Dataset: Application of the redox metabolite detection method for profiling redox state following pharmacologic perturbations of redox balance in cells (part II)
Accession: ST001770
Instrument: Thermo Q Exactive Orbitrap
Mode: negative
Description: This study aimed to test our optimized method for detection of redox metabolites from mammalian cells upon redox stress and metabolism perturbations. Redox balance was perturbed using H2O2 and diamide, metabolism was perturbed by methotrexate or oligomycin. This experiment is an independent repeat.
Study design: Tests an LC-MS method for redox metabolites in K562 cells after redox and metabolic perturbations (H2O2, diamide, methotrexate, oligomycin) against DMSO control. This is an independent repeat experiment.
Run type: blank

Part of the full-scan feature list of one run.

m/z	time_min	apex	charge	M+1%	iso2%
91.022	6.62	6.2e5	-	-	-
118.005	6.65	1.8e5	-	-	-
91.022	6.72	6.3e5	-	-	-
89.024	6.72	1.7e5	-	-	-
206.950	6.76	1.4e5	-	-	-
116.929	6.87	3.2e5	-	-	-
73.030	6.98	4.2e5	-	-	-
483.948	6.98	3.3e4	-	-	-
121.030	7.02	8.5e5	-	-	-
91.022	7.02	6.3e5	-	-	-
200.958	7.02	3.5e4	-	-	-
125.097	7.02	3.4e4	-	-	-
153.042	7.05	3.6e4	-	-	-
334.897	7.09	1.4e5	-	-	-
184.968	7.09	5.6e4	-	-	-
121.030	7.20	9.3e5	-	-	-
114.936	7.20	3.3e4	-	-	-
100.986	7.23	3.6e5	-	-	-
73.030	7.27	3.7e5	-	-	-
434.844	7.27	4.6e4	-	-	-
91.022	7.31	6.1e5	-	-	-
294.904	7.31	2.0e5	-	-	-
166.054	7.34	1.6e6	-	-	-
268.925	7.34	4.6e4	-	-	-
122.968	7.42	3.5e5	-	-	-
94.993	7.45	1.7e5	-	-	-
115.040	7.45	1.3e5	-	-	-
140.978	7.45	1.2e5	-	-	-
119.035	7.45	3.2e4	-	-	-
73.030	7.49	3.9e5	-	-	-
100.986	7.49	3.3e5	-	-	-
121.030	7.53	1.2e6	-	-	-
223.077	7.56	4.1e4	-	-	-
122.968	7.64	3.6e5	-	-	-
242.104	7.64	3.7e4	-	-	-
100.986	7.67	3.8e5	-	-	-
166.054	7.71	1.3e6	-	-	-
170.997	7.71	1.7e5	-	-	-
96.977	7.75	5.0e4	-	-	-
182.964	7.78	3.5e4	-	-	-
73.030	7.82	3.9e5	-	-	-
162.960	7.82	1.6e5	-	-	-
187.061	7.82	3.5e4	-	-	-
121.030	7.89	1.7e6	1	1	-
115.076	7.89	3.8e5	-	-	-
354.879	7.96	4.1e4	-	-	-
166.054	8.00	1.4e6	-	-	-
85.004	8.00	3.4e4	-	-	-
221.119	8.11	3.6e4	-	-	-
100.986	8.15	3.6e5	-	-	-
91.022	8.18	6.4e5	-	-	-
135.030	8.18	2.0e5	-	-	-
166.958	8.18	7.7e4	-	-	-
122.968	8.26	3.7e5	-	-	-
121.030	8.36	2.0e6	-	-	-
94.981	8.36	1.2e6	-	-	-
132.868	8.36	6.8e4	-	-	-
134.865	8.36	4.9e4	-	-	-
328.169	8.38	3.7e4	-	-	-
91.022	8.40	6.5e5	-	-	-
137.987	8.40	7.2e4	-	-	-
122.968	8.47	3.4e5	-	-	-
247.912	8.55	3.6e4	-	-	-
85.004	8.55	3.4e4	-	-	-
133.066	8.55	3.2e4	-	-	-
121.030	8.66	3.2e6	-	-	-
102.056	8.66	1.0e5	-	-	-
167.023	8.66	6.6e4	-	-	-
147.030	8.66	5.5e4	-	-	-
165.012	8.66	5.2e4	-	-	-
165.027	8.66	4.7e4	-	-	-
130.051	8.66	3.4e4	-	-	-
394.851	8.69	6.9e4	-	-	-
96.977	8.69	3.9e4	-	-	-
296.883	8.84	4.1e4	-	-	-
305.995	8.84	3.7e4	-	-	-
166.054	8.87	1.0e6	-	-	-
90.971	8.91	3.3e5	-	-	-
306.898	8.91	4.0e4	-	-	-
96.977	8.95	3.6e4	-	-	-
238.109	8.95	3.4e4	-	-	-
226.994	8.98	5.2e4	-	-	-
258.892	8.98	3.4e4	-	-	-
412.850	8.98	3.2e4	-	-	-
73.030	9.02	4.1e5	-	-	-
174.966	9.02	3.8e4	-	-	-
336.868	9.02	3.7e4	-	-	-
247.912	9.04	3.5e4	-	-	-
187.001	9.06	9.3e4	-	-	-
227.916	9.06	4.1e4	-	-	-
127.040	9.06	3.4e4	-	-	-
121.030	9.09	3.1e6	-	-	-
100.986	9.09	3.6e5	-	-	-
102.056	9.09	8.7e4	-	-	-
96.989	9.09	7.9e4	-	-	-
132.868	9.09	3.6e4	-	-	-
118.952	9.09	3.3e4	-	-	-
96.977	9.20	4.0e4	-	-	-
222.915	9.28	3.3e5	-	-	-
262.908	9.28	1.3e5	-	-	-
